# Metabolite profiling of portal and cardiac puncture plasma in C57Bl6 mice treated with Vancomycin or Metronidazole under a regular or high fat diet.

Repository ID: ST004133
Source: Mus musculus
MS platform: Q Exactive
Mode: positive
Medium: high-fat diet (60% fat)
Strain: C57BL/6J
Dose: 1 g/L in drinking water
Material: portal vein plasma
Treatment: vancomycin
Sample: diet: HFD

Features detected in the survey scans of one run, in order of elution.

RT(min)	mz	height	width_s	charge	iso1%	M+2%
1.70	404.224	3.4e5	2	-	-	-
1.70	430.276	2.9e5	5	-	-	-
1.70	283.261	2.8e5	2	-	-	-
1.70	692.415	2.6e5	5	-	-	-
1.70	335.234	1.9e5	2	-	-	-
1.70	353.245	2.4e6	3	1	28	-
1.70	539.316	7.7e5	4	1	33	-
1.70	606.345	6.0e5	3	1	38	-
1.70	678.400	4.7e5	3	-	-	-
1.70	325.250	2.7e5	2	-	-	-
1.70	194.117	2.5e5	2	-	-	-
1.70	433.296	2.1e5	4	-	-	-
1.70	137.092	1.9e5	3	-	-	-
1.71	488.319	2.6e6	5	1	31	-
1.71	499.323	2.4e6	4	1	27	-
1.71	334.220	1.5e6	4	1	16	-
1.71	646.535	8.7e5	3	1	43	29
1.71	546.361	6.5e5	4	1	40	-
1.71	611.372	4.6e5	3	-	-	-
1.71	320.204	3.8e5	6	-	-	-
1.71	180.101	3.4e5	3	-	-	-
1.71	522.236	2.7e5	2	-	-	-
1.71	449.146	2.6e5	3	-	-	-
1.71	327.251	2.5e5	4	-	-	-
1.71	271.204	1.8e5	2	-	-	-
1.71	413.250	2.3e6	3	1	22	-
1.71	458.271	1.6e6	2	1	31	-
1.71	317.194	1.4e6	5	1	21	-
1.71	277.126	8.5e5	5	-	-	-
1.71	592.329	3.5e5	3	-	-	-
1.71	113.059	2.1e5	3	-	-	-
1.71	416.261	2.0e5	2	-	-	-
1.72	399.235	2.7e6	4	1	27	-
1.72	431.298	1.7e6	5	1	16	-
1.72	448.324	1.5e6	4	1	29	-
1.72	345.225	6.9e5	7	-	-	-
1.72	620.431	4.3e5	4	-	-	-
1.72	474.303	2.3e6	4	1	27	-
1.72	439.228	7.8e5	3	-	-	-
1.72	348.235	5.0e5	8	-	-	-
1.72	404.261	4.6e5	6	-	-	-
1.72	571.380	4.5e5	3	-	-	-
1.72	130.084	3.8e5	3	-	-	-
1.72	345.261	3.4e5	4	-	-	-
1.72	203.090	2.3e5	3	-	-	-
1.72	300.186	2.0e5	2	-	-	-
1.72	578.313	1.9e5	2	-	-	-
1.72	606.417	2.9e6	3	1	38	7
1.72	306.189	9.1e5	4	-	-	-
1.72	451.227	5.5e5	3	-	-	-
1.72	390.245	4.9e5	5	-	-	-
1.72	630.613	3.8e5	3	-	-	-
1.72	501.303	3.3e5	2	-	-	-
1.72	650.369	2.4e5	2	-	-	-
1.73	650.639	4.9e5	3	1	51	-
1.73	541.275	4.8e5	2	-	-	-
1.73	483.292	2.8e5	5	-	-	-
1.73	511.285	2.0e6	3	1	33	-
1.73	385.219	2.0e6	3	1	22	-
1.73	331.246	8.8e5	3	1	22	-
1.73	313.235	8.0e5	4	-	-	-
1.73	331.209	7.0e5	5	-	-	-
1.73	430.240	6.3e5	2	1	30	-
1.73	144.981	5.0e5	1	-	-	-
1.73	129.090	4.7e5	8	-	-	-
1.73	411.234	4.6e5	5	-	-	-
1.73	374.251	3.8e5	4	-	-	-
1.73	620.592	3.2e5	3	-	-	-
1.73	487.287	3.2e5	3	-	-	-
1.73	415.266	2.5e5	3	-	-	-
1.73	560.229	2.3e5	2	-	-	-
1.73	634.608	2.2e5	2	-	-	-
1.74	385.256	1.5e6	3	1	19	-
1.74	648.624	1.4e6	3	1	62	-
1.74	518.333	1.2e6	5	1	32	-
1.74	371.204	1.0e6	3	1	24	-
1.74	437.212	7.4e5	5	1	27	-
1.74	399.271	7.0e5	4	-	-	-
1.74	425.250	6.8e5	5	-	-	-
1.74	397.219	6.6e5	5	-	-	-
1.74	315.132	5.0e5	6	-	-	-
1.74	592.402	4.7e5	3	1	40	-
1.74	425.212	4.1e5	3	-	-	-
1.74	289.162	3.8e5	4	-	-	-
1.74	636.624	3.2e5	2	-	-	-
1.74	604.599	3.1e5	3	-	-	-
1.74	513.243	2.6e5	2	-	-	-
1.74	302.230	2.3e5	4	-	-	-
1.74	211.108	2.3e5	2	-	-	-
1.74	420.293	2.0e6	3	1	20	-
1.74	465.243	1.1e6	6	1	34	-
1.74	411.196	3.7e5	2	-	-	-
1.74	243.194	3.4e5	5	-	-	-
1.74	388.157	3.3e5	3	-	-	-
1.74	706.431	2.9e5	6	-	-	-
1.74	126.508	2.3e5	1	-	-	-
1.74	129.127	2.2e5	2	-	-	-
1.75	360.235	2.8e6	5	1	22	-
1.75	256.189	2.4e6	3	-	-	-
1.75	299.220	1.5e6	4	1	23	-
1.75	267.170	1.4e6	3	1	17	-
1.75	403.266	1.4e6	6	-	-	-
1.75	462.275	8.7e5	3	-	-	-
1.75	622.608	8.6e5	3	1	54	-
1.75	238.179	5.1e5	3	-	-	-
1.75	273.215	3.4e5	4	-	-	-
1.75	287.220	3.3e5	3	-	-	-
1.75	646.608	2.0e5	3	-	-	-
1.75	317.230	2.5e6	3	1	21	-
1.75	406.277	2.3e6	3	1	27	-
1.75	578.386	1.3e6	3	1	36	-
1.75	217.142	4.6e5	3	-	-	-
1.75	385.292	4.2e5	3	-	-	-
1.75	267.194	2.7e5	3	-	-	-
1.75	455.261	2.7e5	3	-	-	-
1.75	543.350	2.7e5	2	-	-	-
1.75	174.148	2.2e5	3	-	-	-
1.75	100.075	2.0e5	3	-	-	-
1.75	263.162	2.0e5	4	-	-	-
1.76	389.287	2.2e6	3	1	26	-
1.76	371.240	2.1e6	3	1	27	-
1.76	375.199	2.1e6	3	1	19	-
1.76	346.220	1.5e6	4	1	14	-
1.76	199.132	6.7e5	3	-	-	-
1.76	156.138	6.5e5	3	-	-	-
1.76	139.111	5.1e5	5	-	-	-
1.76	242.174	4.4e5	3	-	-	-
1.76	152.106	3.6e5	2	-	-	-
1.76	357.188	3.4e5	3	-	-	-
1.76	170.117	2.6e5	2	-	-	-
1.76	362.187	2.5e5	3	-	-	-
1.76	265.102	2.3e5	3	-	-	-
1.76	311.219	2.2e5	4	-	-	-
1.76	121.100	2.0e5	3	-	-	-
1.76	371.276	2.2e6	3	1	29	-
1.76	432.189	1.9e6	4	1	27	-
1.76	218.137	1.8e6	8	-	-	-
1.76	389.250	1.4e6	6	1	18	-
1.76	327.214	7.3e5	7	-	-	-
1.76	246.168	6.9e5	5	-	-	-
1.76	341.230	5.7e5	7	-	-	-
1.76	272.184	3.8e5	12	-	-	-
1.76	124.111	3.7e5	3	-	-	-
1.76	249.147	3.5e5	3	-	-	-
1.76	268.153	3.3e5	2	-	-	-
1.76	235.131	3.2e5	3	-	-	-
1.76	269.209	2.5e5	6	-	-	-
1.76	178.085	2.2e5	2	-	-	-
1.76	334.256	2.1e5	2	-	-	-
1.76	483.254	2.2e6	5	-	-	-
1.76	378.210	2.0e6	3	1	19	-
1.76	255.194	3.3e5	3	-	-	-
1.76	325.235	2.3e5	3	-	-	-
1.77	357.261	2.5e6	3	1	19	-
1.77	357.224	1.3e6	4	-	-	-
1.77	273.204	1.2e6	2	1	15	-
1.77	375.235	9.8e5	7	-	-	-
1.77	332.204	8.4e5	3	-	-	-
1.77	490.299	7.1e5	2	-	-	-
1.77	253.178	3.7e5	3	-	-	-
1.77	279.111	3.0e5	5	-	-	-
1.77	339.214	2.8e5	4	-	-	-
1.77	195.137	2.7e5	5	-	-	-
1.77	265.178	2.6e5	3	-	-	-
1.77	642.258	2.3e5	2	-	-	-
1.77	401.251	2.3e5	4	-	-	-
1.77	102.091	2.3e5	3	-	-	-
1.77	307.188	2.1e5	3	-	-	-
1.77	417.282	2.3e6	6	1	18	-
1.77	375.271	2.3e6	3	1	21	-
1.77	390.209	2.1e6	3	1	20	-
1.77	276.215	1.8e6	4	1	18	-
1.77	350.215	1.5e6	3	1	21	-
1.77	392.261	1.3e6	3	1	19	-
1.77	364.194	9.3e5	3	-	-	-
1.77	378.246	9.3e5	4	-	-	-
1.77	476.282	7.5e5	3	-	-	-
1.77	295.188	6.8e5	3	-	-	-
1.77	306.225	5.6e5	4	-	-	-
1.77	293.172	3.4e5	5	-	-	-
1.77	427.229	2.7e5	3	-	-	-
1.77	293.137	2.6e5	1	-	-	-
1.77	210.111	2.3e5	3	-	-	-
1.77	655.272	2.0e5	2	-	-	-
1.77	286.199	1.8e5	8	-	-	-
1.78	228.158	1.1e6	3	-	-	-
1.78	423.211	7.5e5	3	-	-	-
1.78	318.189	7.2e5	3	-	-	-
1.78	83.084	4.5e5	2	-	-	-
1.78	477.286	3.9e5	2	-	-	-
1.78	445.193	2.8e5	2	-	-	-
1.78	376.229	2.8e5	3	-	-	-
1.78	612.248	2.4e5	5	-	-	-
1.78	666.635	2.3e5	2	-	-	-
1.78	327.178	2.3e5	3	-	-	-
1.78	469.238	2.1e6	3	1	22	-
1.78	329.147	9.0e5	5	1	25	-
1.78	258.169	7.4e5	5	-	-	-
1.78	347.168	6.3e5	3	-	-	-
1.78	203.127	6.2e5	4	-	-	-
